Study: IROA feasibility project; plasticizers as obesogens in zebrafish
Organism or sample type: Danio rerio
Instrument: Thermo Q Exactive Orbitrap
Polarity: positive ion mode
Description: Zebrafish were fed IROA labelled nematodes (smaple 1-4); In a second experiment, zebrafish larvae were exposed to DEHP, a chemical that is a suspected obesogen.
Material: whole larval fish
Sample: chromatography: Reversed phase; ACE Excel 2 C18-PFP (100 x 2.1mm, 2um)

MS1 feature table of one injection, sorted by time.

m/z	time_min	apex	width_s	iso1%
94.521	8.48	4.9e4	88	-
169.086	8.48	1.8e5	4	10
357.235	8.48	6.8e4	2	41
128.107	8.48	6.2e4	8	-
195.993	8.48	5.1e4	154	-
89.507	8.49	1.9e5	2	-
387.198	8.49	3.9e4	2	-
236.110	8.50	1.1e5	2	-
459.255	8.50	1.4e5	2	23
129.509	8.50	9.1e4	2	-
207.158	8.50	7.9e4	9	-
367.172	8.50	4.5e4	3	-
104.523	8.50	4.2e4	3	-
257.008	8.51	1.8e5	3	11
135.042	8.51	1.2e5	2	-
385.219	8.51	1.2e5	2	23
141.532	8.51	1.1e5	3	-
140.010	8.51	9.3e4	3	-
148.039	8.51	8.5e4	3	-
272.054	8.51	7.9e4	2	-
292.174	8.51	6.4e4	3	-
354.095	8.51	5.1e4	3	-
527.113	8.51	4.9e4	2	-
243.123	8.51	4.0e4	4	-
138.514	8.51	3.1e5	3	-
147.018	8.51	3.0e5	2	-
313.070	8.51	2.9e5	3	13
505.132	8.51	2.2e5	2	23
305.029	8.51	2.1e5	2	12
153.018	8.51	1.9e5	2	-
130.024	8.51	1.5e5	2	-
405.081	8.51	1.5e5	2	14
125.023	8.51	1.5e5	2	-
190.002	8.51	1.4e5	3	-
228.990	8.51	1.3e5	3	-
285.521	8.51	1.3e5	1	26
489.170	8.51	1.3e5	1	28
170.034	8.51	1.2e5	2	-
318.049	8.51	9.9e4	3	-
738.219	8.51	8.8e4	2	29
229.141	8.51	8.5e4	8	-
278.060	8.51	7.2e4	3	-
201.050	8.51	6.9e4	2	-
108.494	8.51	6.6e4	3	-
276.951	8.51	6.1e4	2	-
70.028	8.51	5.6e4	2	-
511.152	8.51	4.6e4	2	-
114.019	8.51	4.4e4	2	-
221.999	8.51	4.2e4	2	-
126.505	8.52	1.8e5	3	-
278.159	8.52	1.5e5	3	-
158.526	8.52	1.3e5	2	-
117.500	8.52	1.2e5	3	-
254.045	8.52	9.6e4	2	-
136.531	8.52	8.7e4	2	-
231.028	8.52	6.1e4	3	-
121.019	8.52	5.7e4	3	-
331.080	8.52	5.7e4	3	-
217.997	8.52	5.0e4	3	-
108.536	8.52	4.8e4	4	-
329.042	8.52	4.2e4	2	-
107.013	8.52	7.2e4	3	-
260.149	8.52	5.1e4	2	-
113.528	8.52	4.9e4	2	-
128.028	8.52	4.6e4	2	-
169.049	8.52	4.4e4	2	-
157.061	8.52	4.1e4	2	-
89.507	8.52	1.7e5	3	-
306.190	8.53	2.1e5	3	15
143.106	8.53	6.9e4	5	-
181.083	8.53	3.9e4	3	-
329.156	8.53	8.8e4	2	21
115.075	8.54	1.5e5	4	-
143.070	8.54	3.8e4	3	-
211.095	8.54	4.5e4	5	-
299.089	8.54	9.1e4	2	15
253.104	8.54	5.9e4	5	-
119.001	8.54	4.8e4	36	-
97.065	8.54	4.3e4	4	-
285.130	8.55	1.4e5	2	14
363.237	8.55	4.8e4	4	-
379.247	8.55	5.2e4	2	41
139.075	8.56	7.0e4	5	-
73.532	8.56	6.5e4	6	-
129.091	8.57	6.3e4	5	-
148.553	8.57	4.0e4	3	-
254.069	8.57	3.9e4	2	-
148.052	8.57	3.1e5	3	-
175.096	8.57	2.1e5	3	10
136.544	8.57	1.6e5	2	-
127.539	8.57	3.9e4	2	-
73.532	8.58	7.2e4	2	-
258.169	8.58	3.9e4	2	-
213.112	8.58	1.1e5	3	13
235.094	8.58	1.1e5	2	13
269.135	8.58	6.3e4	6	-
70.514	8.59	4.7e4	17	-
102.061	8.60	8.3e4	10	-
295.114	8.61	1.5e5	2	12
90.550	8.61	8.5e4	9	-
290.159	8.61	4.8e4	2	-
311.088	8.61	4.4e4	2	-
313.162	8.61	1.8e5	3	15
90.548	8.61	9.4e4	24	-
142.123	8.62	7.1e4	3	-
225.111	8.62	3.9e4	3	-
89.507	8.62	1.8e5	5	-
138.055	8.62	8.1e4	2	-
83.517	8.62	8.0e4	5	-
120.044	8.62	7.6e4	3	-
265.104	8.62	7.0e4	4	-
401.261	8.62	4.9e4	2	42
91.524	8.63	1.2e5	66	-
90.521	8.63	7.1e4	2	-
162.008	8.64	4.5e4	88	-
102.008	8.64	7.3e4	2	-
89.507	8.64	2.0e5	3	-
90.507	8.64	6.5e4	15	-
222.134	8.64	4.7e4	2	-
363.237	8.65	7.9e4	2	-
287.088	8.66	9.0e4	2	16
181.122	8.66	6.4e4	3	18
355.172	8.66	4.9e4	8	-
266.160	8.66	4.2e4	2	-
154.096	8.66	4.0e4	2	-
167.055	8.67	2.3e5	7	-
200.101	8.67	1.2e5	2	-
194.080	8.67	7.0e4	2	-
294.191	8.67	5.8e4	2	-
140.041	8.67	4.2e4	2	-
144.031	8.67	4.2e4	6	-
190.071	8.68	1.8e5	7	-
341.157	8.68	1.0e5	2	17
73.532	8.68	5.8e4	6	-
177.040	8.68	4.7e4	5	-
423.276	8.68	4.2e4	2	35
345.131	8.69	6.0e4	2	-
349.115	8.69	8.4e4	3	-
89.507	8.70	1.9e5	1	-
324.200	8.70	5.9e4	2	-
305.123	8.70	3.8e4	3	-
283.115	8.70	2.7e5	2	12
115.075	8.70	1.0e5	4	-
278.159	8.70	9.9e4	2	-
299.089	8.70	7.5e4	2	-
297.129	8.70	6.2e4	3	-
295.151	8.70	4.3e4	2	-
271.152	8.71	7.9e4	3	14
89.507	8.71	1.9e5	1	-
212.140	8.71	1.1e5	2	-
164.558	8.71	4.5e4	2	-
153.050	8.72	4.7e4	2	-
363.237	8.72	1.7e5	3	22
221.609	8.72	5.5e4	3	38
90.506	8.73	6.3e4	2	-
140.055	8.73	5.5e4	13	-
181.099	8.73	9.1e4	2	25
83.517	8.73	7.1e4	8	-
144.992	8.73	5.7e4	88	-
201.096	8.73	5.6e4	3	-
249.109	8.73	4.4e4	3	-
361.190	8.73	4.3e4	2	-
89.507	8.74	2.0e5	8	-
241.105	8.74	1.1e5	2	-
311.146	8.74	8.1e4	5	-
171.006	8.74	4.8e4	156	-
285.130	8.74	1.1e5	4	13
169.086	8.74	2.8e5	3	10
191.068	8.74	6.2e4	3	-
267.120	8.74	4.0e4	4	-
109.065	8.75	9.7e4	3	-
90.507	8.76	7.2e4	4	-
147.044	8.76	5.2e4	8	-
155.070	8.77	6.9e4	7	-
341.157	8.77	7.3e4	2	-
90.550	8.77	7.5e4	6	-
73.532	8.77	6.5e4	4	-
146.054	8.77	3.9e4	2	-
171.102	8.78	3.1e5	3	11
156.042	8.78	2.0e5	88	-
193.083	8.78	1.5e5	3	11
153.091	8.78	1.4e5	3	14
125.096	8.78	9.5e4	3	-
291.120	8.78	6.0e4	3	-
123.040	8.78	5.2e4	140	-
111.080	8.78	1.8e5	3	-
208.096	8.78	1.8e5	2	14
188.128	8.78	1.5e5	3	13
216.159	8.78	5.9e4	2	-
130.086	8.78	5.5e4	4	-
142.070	8.79	2.4e5	3	-
119.013	8.79	6.6e4	103	-
247.085	8.79	6.2e4	3	-
156.049	8.79	3.8e4	5	-
89.060	8.79	3.1e5	3	5
130.562	8.79	2.5e5	3	-
194.175	8.79	1.7e5	4	12
142.123	8.79	7.4e4	4	-
73.532	8.79	5.9e4	2	-
82.019	8.79	4.4e4	14	-
121.556	8.79	1.3e5	4	-
101.096	8.79	7.0e4	3	-
201.089	8.80	8.1e4	3	-
277.104	8.80	5.5e4	3	-
145.122	8.80	4.3e4	4	-
255.121	8.80	4.9e4	10	-
217.133	8.81	7.3e4	3	19
99.014	8.82	7.7e4	9	-
102.006	8.83	8.1e4	7	-
83.517	8.83	7.1e4	6	-
341.193	8.83	5.5e4	2	-
70.514	8.83	3.9e4	4	-
183.101	8.84	7.0e4	3	-
324.200	8.84	7.0e4	2	18
345.130	8.84	5.4e4	2	-
152.036	8.84	4.1e4	3	-
155.046	8.85	4.2e4	2	-
212.101	8.85	1.8e5	2	-
313.162	8.85	1.6e5	3	19
206.081	8.85	1.1e5	2	11
90.503	8.85	8.7e4	10	-
230.138	8.85	5.6e4	2	-
97.534	8.85	5.4e4	88	-
285.130	8.86	1.5e5	3	14
113.017	8.86	5.5e4	89	-
251.125	8.87	1.4e5	5	14
211.133	8.87	9.5e4	2	11
197.115	8.87	6.6e4	6	-
246.169	8.87	4.2e4	2	-
325.161	8.87	3.9e4	4	-
202.144	8.88	5.4e4	2	-
336.201	8.88	3.9e4	2	-
171.102	8.88	2.1e5	3	12
188.128	8.88	9.2e4	2	-
125.096	8.88	9.1e4	3	-
216.159	8.88	4.9e4	2	-
193.083	8.89	1.1e5	2	-
171.564	8.89	5.0e4	2	-
245.137	8.90	1.3e5	2	14
295.114	8.90	4.3e4	2	-
91.024	8.90	1.9e5	141	-
345.152	8.91	7.4e4	2	-
89.507	8.91	1.9e5	6	-
182.190	8.92	5.1e4	3	-
297.131	8.92	4.4e4	2	-
179.063	8.92	1.3e5	3	9
341.157	8.92	1.5e5	3	18
90.521	8.92	8.2e4	5	-
269.135	8.92	6.1e4	4	-
90.507	8.93	6.5e4	8	-
294.190	8.93	4.8e4	3	-
234.133	8.93	1.2e5	3	11
266.160	8.93	5.8e4	3	-
293.135	8.93	5.4e4	9	-
262.165	8.93	4.9e4	3	-
287.089	8.93	4.8e4	3	-
363.236	8.94	4.3e4	3	-
167.085	8.95	4.4e4	2	-
213.185	8.95	4.3e4	2	-
253.177	8.96	1.3e5	2	17
99.014	8.96	7.6e4	14	-
177.164	8.96	5.6e4	2	-
195.174	8.96	5.5e4	2	-
227.128	8.96	4.7e4	3	-
280.174	8.96	4.4e4	3	-
309.226	8.96	1.5e5	4	-
83.517	8.96	6.7e4	4	-
331.208	8.96	1.4e5	4	18
365.119	8.96	8.3e4	2	19
73.532	8.96	7.7e4	15	-
343.172	8.96	5.4e4	6	-
326.253	8.97	4.4e4	3	-
285.130	8.98	2.0e5	3	13
90.521	8.98	8.1e4	5	-
83.517	8.98	6.1e4	1	-
265.104	8.98	5.3e4	5	-
153.054	8.99	2.0e5	8	10
91.524	8.99	1.2e5	75	-
129.127	9.00	1.3e5	6	11
130.509	9.00	5.5e4	81	-
131.533	9.00	4.0e4	1	-
186.019	9.00	7.1e4	89	-
82.022	9.01	1.9e5	45	-
89.507	9.01	1.9e5	4	-
327.177	9.01	4.0e4	4	-
83.517	9.01	6.8e4	2	-
363.236	9.01	6.1e4	4	18
201.096	9.01	3.9e4	3	-
102.061	9.02	9.9e4	18	-
225.112	9.02	4.7e4	3	-
221.609	9.03	8.6e4	2	34
207.158	9.04	3.1e5	2	10
229.141	9.04	1.8e5	2	-
224.186	9.04	1.3e5	2	12
387.198	9.04	4.2e4	3	-
311.146	9.05	4.0e4	9	-
90.548	9.05	9.9e4	17	-
83.517	9.05	7.0e4	2	-
345.227	9.06	9.3e4	5	-
90.550	9.06	7.2e4	3	-
380.265	9.07	4.3e4	2	-
218.138	9.08	1.0e5	2	-
201.112	9.08	7.4e4	5	-
83.517	9.08	7.3e4	5	-
177.127	9.08	6.2e4	3	18
223.093	9.08	4.7e4	3	-
73.532	9.09	6.3e4	3	-
83.037	9.09	5.6e4	13	-
343.172	9.09	5.5e4	3	-
183.102	9.10	1.4e5	3	11
239.088	9.11	4.2e4	3	-
207.099	9.11	4.1e4	3	-
399.199	9.11	6.5e4	3	-
363.237	9.11	5.2e4	2	-
89.507	9.14	1.9e5	8	-
248.111	9.14	1.3e5	3	21
277.104	9.14	9.8e4	4	15
255.122	9.14	5.5e4	6	-
272.148	9.14	5.0e4	6	-
102.062	9.15	8.2e4	1	-
158.046	9.15	4.5e4	2	-
202.122	9.15	2.7e5	3	17
256.129	9.15	2.7e5	3	-
236.110	9.15	1.5e5	2	14
211.135	9.15	5.4e4	3	-
96.526	9.15	5.1e4	89	-
244.128	9.16	3.1e5	2	-
162.054	9.16	9.3e4	2	-
197.120	9.16	6.2e4	2	-
177.060	9.16	5.5e4	3	-
113.059	9.16	6.8e4	4	-
90.506	9.16	6.6e4	2	-
387.198	9.18	1.1e5	3	22
291.120	9.18	4.0e4	5	-
177.127	9.19	1.8e5	3	13
269.135	9.19	9.3e4	10	-
337.161	9.19	4.6e4	4	-
167.107	9.19	4.1e4	5	-
345.151	9.19	8.1e4	3	14
83.037	9.19	6.0e4	4	-
177.148	9.21	6.6e4	3	-
249.109	9.21	4.5e4	3	-
267.157	9.21	4.1e4	3	-
89.507	9.21	1.9e5	6	-
199.130	9.21	9.3e4	3	-
227.128	9.21	6.6e4	4	-
279.156	9.22	4.4e4	7	-
139.111	9.23	4.5e4	12	-
219.137	9.23	7.4e4	2	-
277.141	9.23	5.8e4	3	-
209.117	9.23	4.2e4	3	-
125.096	9.24	2.7e5	2	7
143.551	9.24	2.4e5	2	-
143.106	9.24	8.4e4	3	-
268.085	9.24	6.2e4	2	-
211.094	9.24	5.9e4	3	-
175.573	9.24	4.7e4	2	-
251.184	9.24	5.6e4	2	-
268.212	9.24	4.5e4	2	-
97.101	9.24	3.9e4	2	-
293.076	9.24	4.8e4	2	12
134.546	9.24	4.7e4	3	-
102.059	9.25	6.7e4	2	-
339.140	9.25	4.9e4	6	-
70.514	9.25	4.6e4	20	-
307.091	9.25	5.1e4	2	-
90.503	9.26	8.6e4	8	-
99.014	9.27	7.5e4	28	-
90.521	9.27	7.1e4	2	-
102.008	9.28	9.1e4	3	-
83.517	9.29	8.0e4	4	-
147.062	9.29	7.2e4	2	-
109.101	9.30	1.6e5	2	-
155.106	9.30	1.4e5	3	9
127.112	9.30	1.1e5	3	-
195.099	9.30	9.7e4	2	-
302.195	9.30	4.5e4	3	-
343.172	9.30	3.8e4	4	-
279.120	9.30	2.4e5	4	16
274.165	9.30	1.2e5	3	19
73.532	9.30	7.8e4	12	-
173.117	9.30	6.9e4	2	-
295.094	9.30	5.4e4	4	-
90.507	9.31	7.3e4	3	-
102.061	9.31	1.0e5	5	-
90.548	9.31	9.7e4	8	-
393.244	9.31	3.8e4	2	-
90.505	9.32	7.1e4	3	-
327.141	9.32	4.7e4	7	-
267.120	9.32	1.0e5	5	14
257.137	9.32	5.0e4	4	-
83.517	9.33	7.5e4	7	-
185.023	9.34	1.7e5	89	-
82.019	9.34	4.1e4	10	-
239.126	9.35	6.3e4	6	-
155.047	9.35	4.3e4	2	-
205.059	9.35	6.8e4	2	-
139.075	9.36	7.7e4	3	-
102.006	9.36	9.0e4	4	-
236.185	9.37	3.1e5	3	14
